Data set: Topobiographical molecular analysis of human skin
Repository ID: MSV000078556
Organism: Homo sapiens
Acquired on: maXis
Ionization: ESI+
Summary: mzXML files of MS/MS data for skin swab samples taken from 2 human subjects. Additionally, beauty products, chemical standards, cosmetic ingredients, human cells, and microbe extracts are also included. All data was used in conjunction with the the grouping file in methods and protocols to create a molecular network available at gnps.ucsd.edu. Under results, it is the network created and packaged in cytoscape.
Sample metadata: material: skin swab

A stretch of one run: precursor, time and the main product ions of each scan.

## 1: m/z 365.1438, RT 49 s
#Peak m/z | abundance
91.0551 | 57
232.0778 | 57
267.9158 | 74
321.9561 | 57
361.3713 | 54
363.2483 | 100

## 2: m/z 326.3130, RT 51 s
#Peak m/z | abundance
95.0835 | 5
103.0736 | 5
111.1146 | 11
113.1318 | 7
117.0906 | 4
123.1124 | 4
125.0968 | 4
127.1487 | 4
131.0999 | 5
137.1322 | 4
139.1133 | 4
155.1737 | 4
157.1214 | 4
215.1977 | 8
249.2588 | 4
267.2655 | 12
273.0951 | 5
285.2769 | 100
286.2834 | 16
287.2881 | 4
303.2868 | 13
304.2920 | 7

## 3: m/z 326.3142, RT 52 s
#Peak m/z | abundance
101.0654 | 4
107.0866 | 4
109.0986 | 4
111.1175 | 9
123.1168 | 6
125.0969 | 4
127.1444 | 5
139.1462 | 4
149.0975 | 5
151.1486 | 4
179.1806 | 4
181.1660 | 5
193.1952 | 5
201.9613 | 4
207.2106 | 7
265.2546 | 4
267.2672 | 18
285.2770 | 100
286.2788 | 14
291.1659 | 4
303.2858 | 13
304.2851 | 7

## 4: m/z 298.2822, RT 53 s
#Peak m/z | abundance
95.0861 | 24
96.0700 | 6
110.1052 | 6
111.1151 | 6
123.1156 | 7
131.1068 | 6
151.1437 | 8
157.1201 | 6
162.0035 | 6
169.1431 | 6
183.1032 | 6
185.0940 | 8
196.1773 | 7
219.2087 | 7
221.2239 | 6
239.2335 | 23
240.2392 | 8
257.2469 | 100
258.2518 | 30
259.2451 | 8
275.2540 | 34
283.0341 | 6

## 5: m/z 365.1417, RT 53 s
#Peak m/z | abundance
142.0007 | 48
147.0484 | 45
149.0175 | 43
165.0799 | 45
167.1452 | 43
232.0749 | 100
321.0080 | 43
341.1700 | 43

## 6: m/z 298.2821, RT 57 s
#Peak m/z | abundance
103.0733 | 8
109.1027 | 4
111.1150 | 4
117.0901 | 10
121.1016 | 5
123.1145 | 5
127.1464 | 8
137.1314 | 4
145.1235 | 4
150.1333 | 5
187.1704 | 5
195.0065 | 4
201.1848 | 4
221.2283 | 5
239.2370 | 10
240.2431 | 5
257.2462 | 100
257.3226 | 4
258.2481 | 21
271.0913 | 5
275.1919 | 4
275.2560 | 24

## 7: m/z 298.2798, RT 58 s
#Peak m/z | abundance
95.0839 | 7
101.0573 | 6
109.0998 | 6
115.0728 | 6
117.0927 | 7
134.9983 | 6
137.1346 | 6
145.1187 | 6
177.1635 | 8
219.2104 | 5
219.2427 | 7
233.2057 | 6
237.2153 | 6
239.2337 | 11
240.2393 | 7
257.2469 | 100
258.2504 | 17
269.0330 | 6
275.2549 | 10
276.2610 | 8

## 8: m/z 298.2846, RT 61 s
#Peak m/z | abundance
96.0894 | 6
97.0663 | 6
101.0573 | 5
109.0983 | 9
118.0931 | 6
121.1000 | 6
127.1465 | 6
130.0616 | 5
139.1133 | 5
145.1174 | 8
167.1399 | 5
187.1689 | 5
221.2250 | 6
230.9947 | 5
238.0060 | 5
239.2358 | 11
240.2392 | 7
257.2460 | 100
258.2490 | 19
275.2052 | 5
275.2574 | 18
276.2659 | 8

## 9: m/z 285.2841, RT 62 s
#Peak m/z | abundance
98.0639 | 57
101.0593 | 81
103.0748 | 100
107.0845 | 46
117.0897 | 57
118.0996 | 52
131.1071 | 76
135.1246 | 84
137.1319 | 55
139.1117 | 51
145.1220 | 61
149.1326 | 71
159.1351 | 45
163.1466 | 40
167.1428 | 54
177.1609 | 49
187.1693 | 65
201.1794 | 48
205.1921 | 45
215.1995 | 86
243.2296 | 52
265.2523 | 44

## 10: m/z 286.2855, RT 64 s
#Peak m/z | abundance
95.0853 | 60
103.0743 | 88
109.1038 | 44
116.0839 | 32
121.1004 | 40
123.1140 | 43
131.1068 | 51
135.1158 | 100
139.1073 | 44
145.1238 | 43
149.1296 | 52
154.1329 | 40
177.1642 | 36
181.1543 | 39
187.1684 | 46
191.1749 | 36
195.1705 | 40
201.1836 | 51
227.1981 | 44
229.2170 | 69
243.2326 | 36
283.2603 | 35

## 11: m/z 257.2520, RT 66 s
#Peak m/z | abundance
97.1016 | 50
99.1181 | 27
101.0573 | 27
103.0760 | 100
107.0833 | 34
109.1042 | 27
117.0914 | 68
121.0993 | 29
123.1197 | 30
125.0958 | 50
129.0893 | 30
131.1057 | 59
131.1272 | 27
135.1151 | 39
163.1452 | 59
167.1415 | 66
173.1517 | 62
177.1689 | 27
205.1769 | 30
209.1928 | 27
213.9229 | 32
219.2197 | 34

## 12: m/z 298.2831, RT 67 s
#Peak m/z | abundance
95.0855 | 17
102.0631 | 7
103.0736 | 7
121.1000 | 8
125.0970 | 6
125.1310 | 12
131.1079 | 15
135.1152 | 10
149.1328 | 7
165.1641 | 7
167.1400 | 7
173.1522 | 6
200.0332 | 8
237.2215 | 7
239.2348 | 19
255.2285 | 10
257.2472 | 100
258.2504 | 20
259.2552 | 7
259.9958 | 7
275.2592 | 40
276.2629 | 17

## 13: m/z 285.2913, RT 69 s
#Peak m/z | abundance
95.0867 | 50
97.0643 | 51
103.0756 | 72
107.0859 | 47
111.0790 | 46
117.0896 | 65
125.0962 | 100
125.1325 | 34
131.1065 | 34
139.1116 | 67
145.1217 | 50
149.1295 | 46
153.1266 | 36
159.1346 | 53
163.1461 | 88
173.1546 | 50
187.1674 | 74
191.1775 | 34
201.1812 | 91
209.1845 | 36
215.2003 | 49
229.2187 | 44

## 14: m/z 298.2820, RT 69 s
#Peak m/z | abundance
95.0867 | 4
97.1025 | 6
103.0768 | 4
124.1181 | 5
125.1302 | 7
127.1465 | 4
131.1075 | 8
146.0975 | 5
155.1786 | 4
159.1354 | 7
165.1641 | 4
167.1425 | 5
202.0289 | 5
210.1831 | 4
239.2364 | 15
240.2409 | 7
257.2452 | 100
258.2477 | 15
273.0195 | 5
275.2557 | 40
282.0714 | 4
296.0405 | 5

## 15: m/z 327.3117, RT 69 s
#Peak m/z | abundance
97.1035 | 8
97.9911 | 5
103.0731 | 8
109.1001 | 9
111.1140 | 5
123.1142 | 4
125.1337 | 5
135.1207 | 4
137.1326 | 7
159.1365 | 6
179.0048 | 5
199.1674 | 5
206.1786 | 5
243.2332 | 5
265.2473 | 6
267.2658 | 17
285.2121 | 5
285.2768 | 100
286.2794 | 31
303.2871 | 20
304.2928 | 5
305.2919 | 6

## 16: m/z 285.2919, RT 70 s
#Peak m/z | abundance
95.0845 | 49
97.0632 | 25
101.0573 | 19
103.0753 | 100
111.1160 | 32
117.0914 | 84
121.1023 | 33
135.1153 | 49
139.1080 | 47
153.1265 | 32
167.1432 | 31
173.1543 | 31
177.1644 | 32
187.1661 | 25
188.1384 | 24
188.1656 | 20
191.1781 | 49
209.1854 | 19
219.1956 | 41
223.2021 | 29
229.2153 | 33
265.2497 | 34

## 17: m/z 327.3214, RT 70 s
#Peak m/z | abundance
95.0844 | 6
103.0730 | 6
109.1039 | 6
111.1171 | 6
137.1350 | 10
143.1044 | 6
153.1594 | 9
159.1465 | 7
173.1504 | 10
195.1731 | 6
201.1802 | 6
209.1908 | 6
209.8834 | 6
266.2650 | 6
267.2657 | 12
268.2717 | 13
283.0672 | 6
285.2771 | 100
286.2789 | 17
303.2891 | 50
304.2896 | 11
307.9283 | 7

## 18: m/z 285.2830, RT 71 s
#Peak m/z | abundance
97.1033 | 32
103.0731 | 89
111.1164 | 62
113.0556 | 41
117.0927 | 100
125.0945 | 98
131.1071 | 39
139.1100 | 87
145.1245 | 45
149.1344 | 33
167.1418 | 39
173.1525 | 53
177.1609 | 32
181.1535 | 37
187.1671 | 71
191.1818 | 39
205.1848 | 38
215.1968 | 37
233.2168 | 34
243.1092 | 29
247.2394 | 56
265.2472 | 39

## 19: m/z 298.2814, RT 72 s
#Peak m/z | abundance
101.0593 | 5
109.1034 | 7
121.1022 | 7
137.1296 | 11
139.1485 | 5
153.1275 | 5
158.0574 | 5
159.1340 | 5
163.1493 | 5
177.0895 | 5
181.1659 | 7
211.2596 | 5
224.0079 | 5
237.2178 | 6
239.2365 | 23
239.2807 | 5
240.2436 | 7
256.2300 | 6
257.2460 | 100
258.2477 | 24
275.2583 | 34
276.2575 | 9

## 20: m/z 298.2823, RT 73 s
#Peak m/z | abundance
94.0733 | 3
95.0804 | 3
103.0766 | 6
109.0999 | 6
126.0973 | 3
137.1330 | 4
155.0649 | 4
167.1426 | 4
169.0139 | 3
187.1663 | 4
221.2242 | 4
237.2168 | 4
239.2363 | 14
240.2381 | 3
256.2324 | 3
257.2458 | 100
258.2502 | 11
259.2527 | 5
267.8930 | 3
272.2056 | 4
275.2559 | 18
276.2627 | 6

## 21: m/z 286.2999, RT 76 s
#Peak m/z | abundance
82.9099 | 43
97.0644 | 51
103.0740 | 80
117.0894 | 100
121.1001 | 47
123.1125 | 45
125.0940 | 69
125.1347 | 41
131.1000 | 41
139.1116 | 65
167.1412 | 47
168.1452 | 47
177.1478 | 43
193.0433 | 49
215.1993 | 45
219.1953 | 51
223.2053 | 53
229.2197 | 90
229.9988 | 43
247.2405 | 49
248.2400 | 53
284.1959 | 43

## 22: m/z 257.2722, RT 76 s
#Peak m/z | abundance
91.0532 | 26
97.0997 | 24
103.0746 | 100
111.0774 | 36
111.1144 | 26
121.1006 | 63
123.1142 | 26
125.0974 | 26
131.1053 | 56
135.1158 | 67
137.1342 | 38
139.1106 | 48
140.1093 | 26
145.1222 | 61
149.1307 | 42
153.1275 | 40
163.1442 | 26
167.1400 | 24
173.1516 | 29
178.1707 | 26
183.1678 | 28
201.1828 | 66

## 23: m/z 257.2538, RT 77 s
#Peak m/z | abundance
95.0574 | 27
95.0826 | 31
101.0593 | 40
103.0734 | 100
111.0803 | 59
111.1161 | 41
117.0927 | 41
123.1159 | 46
125.0940 | 52
131.1039 | 25
135.1139 | 40
139.1134 | 29
145.1205 | 48
146.1192 | 36
149.1331 | 37
159.1356 | 42
167.1400 | 40
174.1582 | 32
177.1644 | 36
181.1561 | 28
213.9236 | 25
231.9264 | 35

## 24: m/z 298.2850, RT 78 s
#Peak m/z | abundance
97.1016 | 6
103.0746 | 10
107.0866 | 7
109.1001 | 8
111.1151 | 5
117.0863 | 9
123.1190 | 5
125.1310 | 7
127.1488 | 7
128.1506 | 6
164.8883 | 6
173.1569 | 5
189.1762 | 6
219.2092 | 8
231.0582 | 6
239.2350 | 29
241.1511 | 5
247.1403 | 5
257.2472 | 100
258.2486 | 20
263.2405 | 5
275.2585 | 22

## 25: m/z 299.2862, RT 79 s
#Peak m/z | abundance
95.0855 | 6
109.1016 | 4
111.1130 | 4
121.0979 | 4
124.1226 | 6
125.1303 | 4
137.1307 | 4
156.1785 | 4
157.1215 | 5
165.1591 | 4
171.1348 | 4
177.0314 | 5
187.1663 | 3
201.1878 | 4
214.0226 | 5
239.2356 | 8
240.2428 | 5
257.2462 | 100
258.2483 | 23
259.2522 | 3
275.2575 | 20
276.2579 | 9

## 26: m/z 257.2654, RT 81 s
#Peak m/z | abundance
101.0594 | 30
103.0738 | 100
111.1145 | 26
115.0742 | 34
117.0912 | 41
123.1177 | 37
125.0934 | 25
135.1174 | 37
139.1089 | 28
145.1223 | 45
149.1351 | 25
159.1340 | 46
167.0013 | 28
187.1674 | 23
194.1470 | 31
195.9128 | 30
201.1839 | 55
215.2008 | 30
216.2066 | 26
219.2103 | 38
225.1163 | 23
238.2516 | 25

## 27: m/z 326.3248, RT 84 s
#Peak m/z | abundance
99.1181 | 4
109.1013 | 7
110.1030 | 4
111.0836 | 3
113.1275 | 4
123.1182 | 4
125.0954 | 4
139.1132 | 4
149.1362 | 4
155.1762 | 3
179.1763 | 7
226.9963 | 3
229.2123 | 8
243.2271 | 3
265.2551 | 5
267.2696 | 13
268.2684 | 7
269.2743 | 4
285.2776 | 100
286.2812 | 32
303.2862 | 21
304.2920 | 5

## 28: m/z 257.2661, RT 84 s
#Peak m/z | abundance
95.0858 | 43
103.0748 | 100
107.0845 | 24
111.0808 | 38
117.0908 | 91
123.1157 | 38
131.1048 | 48
133.0901 | 23
135.1166 | 27
139.1128 | 46
145.1219 | 24
149.1331 | 42
153.1618 | 21
163.0705 | 24
163.1477 | 39
167.1407 | 41
173.1544 | 36
181.1177 | 32
201.1861 | 30
215.1979 | 38
219.2069 | 21
233.2088 | 21

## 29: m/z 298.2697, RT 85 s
#Peak m/z | abundance
95.0845 | 10
103.0739 | 18
109.1000 | 8
111.0794 | 8
111.1150 | 6
117.0927 | 6
123.1151 | 8
129.0930 | 8
145.1186 | 7
173.1300 | 8
179.0740 | 7
221.2198 | 7
229.8840 | 7
239.2349 | 25
240.2410 | 11
241.1478 | 7
255.2760 | 9
257.2473 | 100
258.2544 | 17
275.2552 | 26
276.0005 | 9
276.2610 | 8

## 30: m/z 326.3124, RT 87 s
#Peak m/z | abundance
93.0752 | 4
101.0654 | 6
109.1003 | 6
113.1319 | 3
115.0750 | 6
117.0893 | 3
123.1167 | 9
135.1116 | 4
151.1531 | 3
163.1490 | 4
173.1537 | 5
250.2694 | 3
265.2504 | 4
267.2675 | 18
268.2686 | 6
284.0283 | 3
285.2774 | 100
286.2807 | 20
303.2368 | 4
303.2869 | 30
304.2892 | 4
317.3132 | 5

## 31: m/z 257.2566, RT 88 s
#Peak m/z | abundance
97.1007 | 22
98.1089 | 24
101.0581 | 29
103.0731 | 100
107.0828 | 22
109.0986 | 29
111.0830 | 23
117.0884 | 92
121.0973 | 37
122.1020 | 29
123.0837 | 23
125.0952 | 59
131.1113 | 26
139.1107 | 26
145.1196 | 38
149.1303 | 46
159.1357 | 44
167.1438 | 36
173.1509 | 35
181.1606 | 36
219.2103 | 32
237.2207 | 23

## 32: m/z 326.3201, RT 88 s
#Peak m/z | abundance
95.0869 | 4
117.0900 | 8
123.1167 | 7
125.1302 | 6
126.0973 | 4
132.1057 | 4
135.1208 | 4
137.1368 | 4
151.1485 | 4
153.1275 | 4
159.1369 | 4
170.1426 | 4
195.1792 | 4
201.1793 | 6
267.2690 | 11
283.2599 | 7
285.2771 | 100
286.2796 | 29
287.2846 | 5
303.2903 | 17
304.2897 | 10
319.2612 | 4

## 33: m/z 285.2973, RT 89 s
#Peak m/z | abundance
89.0608 | 40
117.0890 | 73
121.1038 | 60
122.1086 | 40
129.0863 | 48
131.1068 | 51
135.1165 | 57
139.1086 | 46
144.1147 | 41
145.1212 | 100
149.1302 | 60
163.1462 | 62
171.1451 | 41
181.1553 | 41
209.1826 | 56
215.2001 | 81
223.2112 | 44
233.2110 | 52
243.2315 | 49
247.2346 | 67
265.2524 | 60
283.3041 | 48

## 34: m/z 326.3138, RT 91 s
#Peak m/z | abundance
95.0831 | 7
97.0996 | 8
109.0991 | 5
111.1184 | 5
123.1168 | 5
126.1017 | 4
131.1067 | 5
137.1305 | 5
138.1394 | 4
149.1362 | 5
153.1274 | 5
159.1415 | 5
179.1777 | 5
182.1573 | 5
185.1534 | 4
267.2658 | 17
268.2740 | 10
283.1576 | 4
285.2779 | 100
286.2800 | 24
303.2883 | 13
304.2881 | 7

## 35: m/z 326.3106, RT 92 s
#Peak m/z | abundance
97.1056 | 3
99.1161 | 3
103.0759 | 6
109.1012 | 10
123.1145 | 5
126.0950 | 3
128.1483 | 4
138.1395 | 4
145.1236 | 4
157.1240 | 3
187.1743 | 6
202.8719 | 4
209.1918 | 3
249.2549 | 4
265.2558 | 6
267.2657 | 15
285.2780 | 100
286.2805 | 19
287.2835 | 4
303.2193 | 3
303.2875 | 12
304.2935 | 4

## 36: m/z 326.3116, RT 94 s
#Peak m/z | abundance
95.0853 | 8
97.0657 | 4
97.0997 | 3
103.0764 | 6
111.1173 | 5
114.1364 | 3
123.1169 | 7
131.1044 | 4
153.1275 | 3
173.1511 | 3
181.1553 | 3
215.1992 | 4
219.9411 | 3
247.2422 | 4
267.2658 | 4
268.2804 | 3
285.2777 | 100
286.2821 | 15
290.1862 | 3
303.2298 | 3
303.2896 | 19
304.2947 | 7

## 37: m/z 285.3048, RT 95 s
#Peak m/z | abundance
93.0714 | 38
95.0865 | 52
103.0788 | 48
110.1072 | 38
126.1375 | 45
131.1122 | 38
135.1139 | 41
136.1234 | 47
139.1110 | 81
145.1236 | 45
151.1436 | 50
153.1226 | 78
177.1628 | 38
179.1778 | 41
201.1837 | 76
229.2185 | 84
243.2372 | 100
247.2411 | 48
249.1949 | 50
257.2367 | 50
265.2504 | 53
283.2593 | 59

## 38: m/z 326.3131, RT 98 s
#Peak m/z | abundance
109.1013 | 14
111.1158 | 11
123.1135 | 8
127.1496 | 4
131.1090 | 5
153.1299 | 5
164.1563 | 6
171.1346 | 5
173.1467 | 4
181.1632 | 4
193.0928 | 5
193.1204 | 5
215.2034 | 8
219.2074 | 4
247.2464 | 5
266.2531 | 6
267.2667 | 26
285.2760 | 100
286.2806 | 26
287.2797 | 8
303.2892 | 29
304.2899 | 5

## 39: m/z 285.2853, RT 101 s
#Peak m/z | abundance
95.0846 | 73
97.0645 | 79
97.1017 | 48
103.0735 | 71
111.0775 | 87
117.0927 | 60
121.1014 | 42
123.1169 | 48
125.0966 | 66
131.1048 | 60
135.1173 | 71
139.1105 | 85
145.1224 | 95
149.1340 | 100
153.1277 | 81
173.1529 | 54
195.1734 | 51
201.1840 | 58
215.1974 | 58
227.2003 | 48
229.2139 | 52
265.2500 | 55

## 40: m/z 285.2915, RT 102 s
#Peak m/z | abundance
89.0608 | 43
97.0651 | 75
103.0719 | 36
109.0991 | 67
111.0844 | 44
117.0909 | 36
125.0964 | 75
139.1071 | 59
145.1252 | 48
163.0807 | 38
163.1426 | 46
167.1484 | 36
173.1522 | 62
191.1784 | 100
192.1933 | 43
201.1843 | 93
215.2000 | 54
230.2128 | 57
233.2059 | 41
247.2379 | 93
248.2456 | 38
265.2527 | 38

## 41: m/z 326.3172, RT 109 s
#Peak m/z | abundance
95.0852 | 9
96.0894 | 5
103.0779 | 6
123.1199 | 6
135.1178 | 10
137.1365 | 8
151.1534 | 7
178.1653 | 6
191.1767 | 6
193.1951 | 6
215.2032 | 8
219.2221 | 6
247.2432 | 6
251.0877 | 6
265.2506 | 8
267.2644 | 16
268.2692 | 10
285.2758 | 100
286.2809 | 38
287.2807 | 9
303.2874 | 36
304.2745 | 6

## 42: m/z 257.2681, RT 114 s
#Peak m/z | abundance
95.0865 | 29
103.0735 | 94
107.0845 | 49
109.0985 | 54
111.0807 | 27
117.0941 | 56
121.1023 | 60
122.1064 | 28
125.0941 | 100
131.1078 | 28
135.1139 | 46
136.1234 | 30
143.8451 | 29
149.1277 | 51
151.1486 | 46
153.1310 | 40
187.1605 | 50
191.1777 | 29
215.1948 | 30
219.2108 | 45
223.1994 | 28
237.2247 | 49

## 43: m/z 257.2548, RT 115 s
#Peak m/z | abundance
93.0714 | 33
97.0689 | 29
103.0752 | 38
111.0800 | 100
115.0750 | 39
117.0927 | 45
121.1004 | 30
123.1169 | 29
125.0948 | 42
131.1062 | 54
135.1163 | 26
139.0781 | 31
139.1099 | 26
160.9172 | 32
167.1390 | 38
171.1243 | 27
173.1554 | 44
177.1587 | 44
191.1667 | 35
205.0697 | 31
219.2001 | 30
231.9362 | 39

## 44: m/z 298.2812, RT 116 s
#Peak m/z | abundance
95.0845 | 8
101.0554 | 8
103.0747 | 16
109.0988 | 23
123.1167 | 9
127.1464 | 12
139.1086 | 8
145.1260 | 8
149.1290 | 22
151.1461 | 10
171.9967 | 9
177.0902 | 9
177.1451 | 8
208.8019 | 10
239.0132 | 8
239.2384 | 13
257.2463 | 100
258.2508 | 33
275.2578 | 22
276.2677 | 8
277.2612 | 8
285.1250 | 8

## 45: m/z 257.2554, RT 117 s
#Peak m/z | abundance
95.0458 | 30
97.1016 | 67
101.0574 | 32
109.1013 | 49
117.0891 | 96
123.1155 | 36
125.0969 | 52
130.0495 | 32
131.1083 | 72
139.1152 | 49
139.1438 | 32
149.1313 | 78
154.1280 | 33
159.1372 | 55
163.1494 | 100
173.1522 | 42
187.1691 | 61
196.9131 | 35
201.1882 | 43
202.1873 | 51
220.2065 | 32
237.2063 | 32

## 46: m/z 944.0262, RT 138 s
#Peak m/z | abundance
223.0954 | 88
311.1991 | 81
390.7205 | 77
457.4626 | 77
727.3369 | 96
741.6476 | 100
804.8472 | 73

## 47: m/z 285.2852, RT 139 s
#Peak m/z | abundance
96.0914 | 32
97.1016 | 27
103.0735 | 42
107.0847 | 41
111.0802 | 28
115.0767 | 26
117.0892 | 100
123.1242 | 27
125.0956 | 25
126.1040 | 30
137.1303 | 32
139.1109 | 39
151.1461 | 26
153.1286 | 33
163.1479 | 33
167.1400 | 26
171.1331 | 30
178.9677 | 28
195.1760 | 26
239.0593 | 30
243.2289 | 58
265.1503 | 28

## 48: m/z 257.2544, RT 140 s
#Peak m/z | abundance
93.0652 | 34
97.1016 | 61
103.0746 | 100
117.0899 | 60
125.1289 | 34
127.1129 | 36
131.1029 | 37
135.1175 | 74
145.1210 | 68
153.1289 | 37
163.1533 | 36
165.0900 | 37
167.1438 | 73
171.1295 | 37
173.1524 | 65
177.1705 | 37
187.1689 | 53
201.1849 | 40
219.2085 | 37
229.2094 | 36
233.2086 | 37
238.9302 | 34

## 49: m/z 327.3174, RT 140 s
#Peak m/z | abundance
95.0858 | 8
101.0593 | 7
103.0766 | 5
109.1010 | 12
117.0928 | 4
131.1082 | 5
137.1307 | 4
149.1339 | 6
163.1499 | 4
167.1488 | 5
167.1785 | 4
182.1628 | 5
191.1804 | 4
229.2094 | 6
265.2474 | 4
267.2650 | 23
268.2754 | 6
285.2765 | 100
286.2802 | 30
287.2808 | 7
303.2883 | 30
304.2935 | 12

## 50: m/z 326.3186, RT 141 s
#Peak m/z | abundance
95.0852 | 10
96.0875 | 7
103.0751 | 6
107.0474 | 6
109.0986 | 9
113.1360 | 7
123.1168 | 6
153.1240 | 13
155.1291 | 6
167.1039 | 6
169.1921 | 7
178.9303 | 7
193.1923 | 6
201.1848 | 6
211.0198 | 7
243.2303 | 5
267.2663 | 12
268.2665 | 8
283.2715 | 7
285.2769 | 100
286.2814 | 26
303.2890 | 31

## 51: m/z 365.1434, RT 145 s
#Peak m/z | abundance
118.0413 | 70
129.1044 | 78
177.0922 | 85
232.8963 | 81
243.1094 | 70
294.9061 | 70
305.0813 | 81
309.2522 | 78
320.8831 | 85
327.2574 | 100
345.2361 | 85
363.2514 | 78

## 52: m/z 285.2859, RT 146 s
#Peak m/z | abundance
103.0745 | 100
109.1009 | 45
117.0928 | 60
123.1169 | 62
135.1151 | 51
140.1117 | 48
151.1510 | 42
159.1377 | 55
163.1446 | 55
173.1535 | 41
178.1680 | 36
187.1674 | 66
195.1678 | 36
199.1710 | 51
215.1986 | 42
223.2053 | 48
229.2139 | 37
243.2305 | 41
247.2413 | 48
268.2641 | 36
283.1460 | 47
283.2549 | 70

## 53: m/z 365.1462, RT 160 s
#Peak m/z | abundance
113.0579 | 77
229.2276 | 100
236.8911 | 73
265.1732 | 77
307.0536 | 77
319.2792 | 92
328.0745 | 73

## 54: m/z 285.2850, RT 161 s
#Peak m/z | abundance
97.1007 | 45
101.0574 | 57
117.0925 | 45
125.0569 | 45
125.0955 | 67
131.1062 | 49
135.1163 | 51
149.1340 | 86
153.1268 | 77
155.1412 | 43
159.1362 | 47
179.1833 | 43
192.0144 | 43
195.1749 | 45
201.1879 | 57
209.2045 | 47
219.0840 | 57
219.1919 | 49
233.2182 | 77
247.2372 | 100
265.2477 | 49
283.2617 | 47

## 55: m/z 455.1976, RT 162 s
#Peak m/z | abundance
145.0686 | 8
151.0386 | 12
163.1138 | 8
192.9577 | 7
235.0983 | 8
239.0880 | 100
240.0894 | 17
285.2753 | 9
286.2767 | 14
305.1023 | 7
313.0891 | 8
330.1700 | 7
334.9158 | 7
337.0403 | 7
395.0042 | 8
433.2038 | 4
453.1612 | 7

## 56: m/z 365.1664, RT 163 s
#Peak m/z | abundance
159.0513 | 88
179.0023 | 88
203.0590 | 96
215.1759 | 100
225.1670 | 76
245.1565 | 96
288.9987 | 88
305.2446 | 96
322.1202 | 80

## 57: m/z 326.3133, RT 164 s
#Peak m/z | abundance
97.1005 | 11
123.1157 | 7
138.1348 | 8
141.1656 | 8
168.1851 | 7
173.1536 | 7
203.1949 | 10
205.1750 | 8
215.1408 | 8
215.1928 | 7
246.9871 | 10
249.2607 | 11
265.2556 | 5
267.2649 | 14
268.2670 | 7
285.2772 | 100
286.2837 | 26
303.2910 | 36
304.2964 | 19
305.2966 | 9
306.2770 | 10
326.3156 | 8

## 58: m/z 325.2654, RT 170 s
#Peak m/z | abundance
97.0958 | 7
123.1213 | 9
139.1087 | 7
145.1213 | 6
163.1337 | 25
167.1452 | 8
188.9795 | 6
201.1879 | 6
215.2051 | 7
219.2061 | 7
221.2286 | 6
243.2335 | 7
264.0703 | 6
266.1129 | 7
267.2691 | 12
281.2909 | 9
285.2776 | 100
285.3568 | 10
286.2814 | 21
303.2904 | 16
306.2807 | 8
323.1083 | 7

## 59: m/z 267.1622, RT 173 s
#Peak m/z | abundance
95.0846 | 100
110.0510 | 63
111.1173 | 66
133.0605 | 49
151.0314 | 93
158.9712 | 66
160.9728 | 56
171.1010 | 51
182.1093 | 54
184.1025 | 56
185.0752 | 56
186.0990 | 51
207.1035 | 49
208.0587 | 66
219.0900 | 66
225.1110 | 90
227.0506 | 49
228.0492 | 61
229.2186 | 59
232.1386 | 51
240.8396 | 49
247.0845 | 49

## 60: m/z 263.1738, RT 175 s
#Peak m/z | abundance
123.0772 | 8
126.0438 | 11
128.9983 | 11
129.0254 | 7
154.0762 | 8
165.0238 | 7
181.0377 | 7
182.1057 | 100
184.1027 | 13
205.0852 | 11
217.0460 | 12
218.0582 | 8
227.1284 | 7
228.1308 | 7
228.1663 | 8
232.0354 | 10
235.0624 | 19
235.1044 | 7
237.0962 | 7
245.1442 | 7
261.1024 | 7
261.1279 | 15

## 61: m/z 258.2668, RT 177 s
#Peak m/z | abundance
131.1045 | 92
131.9642 | 83
181.1232 | 83
200.1964 | 92
201.1850 | 83
219.2105 | 100
245.2095 | 83

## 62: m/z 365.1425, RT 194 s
#Peak m/z | abundance
133.0833 | 54
157.1514 | 54
167.0346 | 59
167.0680 | 51
175.8614 | 62
211.0661 | 59
221.0806 | 59
233.0762 | 68
253.2093 | 54
267.1500 | 35
309.1613 | 100
309.2067 | 54
325.1674 | 59
357.1057 | 57

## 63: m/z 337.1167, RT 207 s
#Peak m/z | abundance
124.1203 | 49
145.0996 | 54
153.1643 | 62
200.9368 | 49
202.1042 | 100
223.0894 | 49
233.0783 | 54
237.9846 | 51
257.1605 | 56
259.1341 | 49
297.0780 | 54
304.1166 | 62
313.0571 | 49
321.9131 | 49
323.2772 | 72
335.2248 | 85
